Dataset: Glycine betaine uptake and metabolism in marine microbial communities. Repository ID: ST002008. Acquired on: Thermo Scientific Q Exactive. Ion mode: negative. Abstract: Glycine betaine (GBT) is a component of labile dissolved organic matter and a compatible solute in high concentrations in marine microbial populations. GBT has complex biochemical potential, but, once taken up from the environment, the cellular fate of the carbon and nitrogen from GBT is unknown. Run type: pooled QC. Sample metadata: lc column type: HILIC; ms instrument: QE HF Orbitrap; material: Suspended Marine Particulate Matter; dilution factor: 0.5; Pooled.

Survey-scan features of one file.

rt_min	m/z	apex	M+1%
20.22	199.0623	1.2e5	-
20.22	171.1385	1.2e5	-
20.22	158.0466	1.2e5	-
20.24	245.9141	1.8e5	-
20.25	72.9920	1.4e5	-
20.27	100.0029	1.4e5	-
20.28	149.0460	5.1e5	-
20.28	135.0555	2.4e5	-
20.28	160.0622	2.1e5	-
20.33	256.9468	1.5e5	-
20.33	126.0300	9.8e4	-
20.35	61.0044	2.7e5	-
20.36	60.9567	3.3e5	-
20.36	60.9735	2.0e5	-
20.36	248.9226	1.5e5	-
20.36	116.9334	9.9e4	-
20.39	89.0232	1.2e5	-
20.43	91.0209	2.2e5	-
20.43	138.0188	2.0e5	-
20.43	203.9285	1.3e5	-
20.44	193.0728	1.6e5	-
20.44	110.0236	1.2e5	-
20.44	253.9029	1.1e5	-
20.46	61.0268	2.8e5	-
20.46	88.0028	1.6e5	-
20.46	236.9150	1.3e5	-
20.47	61.0016	6.5e5	-
20.47	96.0556	2.0e5	-
20.47	120.0192	1.3e5	-
20.49	110.0430	1.9e5	-
20.51	157.0115	1.4e5	-
20.54	134.0714	2.0e5	-
20.54	98.0348	1.9e5	-
20.54	191.0570	1.9e5	-
20.54	265.9103	1.5e5	-
20.54	141.0005	1.4e5	-
20.54	176.0460	8.5e4	-
20.55	245.9141	1.4e5	-
20.60	61.0167	7.7e5	-
20.62	90.0086	6.7e5	-
20.62	108.0192	6.3e5	-
20.62	93.0083	5.2e5	-
20.62	202.0731	4.2e5	-
20.62	173.0462	3.7e5	-
20.62	139.0504	3.5e5	-
20.62	73.0283	2.4e5	-
20.62	117.0187	2.2e5	-
20.62	193.0727	2.1e5	-
20.62	178.0616	2.0e5	-
20.62	120.0193	1.8e5	-
20.62	210.0783	1.8e5	-
20.62	200.0937	1.6e5	-
20.62	164.0823	1.5e5	-
20.62	129.0296	1.3e5	-
20.63	108.0386	1.3e5	-
20.65	337.9067	1.5e5	-
20.68	227.9591	2.3e5	-
20.69	108.0556	1.7e5	-
20.69	188.0573	1.5e5	-
20.69	161.0825	1.4e5	-
20.69	184.0623	1.2e5	-
20.71	111.0189	7.4e5	-
20.71	110.0349	7.4e5	-
20.71	65.9973	7.3e5	-
20.71	150.0665	7.2e5	-
20.71	124.0506	6.8e5	-
20.71	125.0346	6.7e5	-
20.71	97.0396	6.2e5	-
20.71	123.0554	5.9e5	-
20.71	99.0189	5.5e5	-
20.71	147.0668	5.2e5	-
20.71	152.0458	4.8e5	-
20.71	69.0082	4.8e5	-
20.71	138.0664	4.8e5	-
20.71	76.0028	4.6e5	-
20.71	187.0620	4.6e5	-
20.71	137.0347	4.6e5	-
20.71	161.0461	4.5e5	-
20.71	177.0776	4.4e5	-
20.71	149.0460	4.2e5	-
20.71	113.0346	4.0e5	-
20.71	146.0351	3.9e5	-
20.71	140.0457	3.8e5	-
20.71	179.0569	3.1e5	-
20.71	201.0778	3.0e5	-
20.71	191.0570	2.8e5	-
20.71	150.0301	2.8e5	-
20.71	138.0299	2.8e5	-
20.71	127.0503	2.4e5	-
20.71	73.0157	2.3e5	-
20.71	137.0459	2.1e5	-
20.71	96.0556	2.0e5	-
20.71	165.0775	2.0e5	-
20.71	228.0891	1.8e5	-
20.71	185.0828	1.8e5	-
20.71	72.9920	1.8e5	-
20.71	98.0348	1.7e5	-
20.71	151.0618	1.7e5	-
20.71	89.0133	1.6e5	-
20.71	219.0886	1.5e5	-
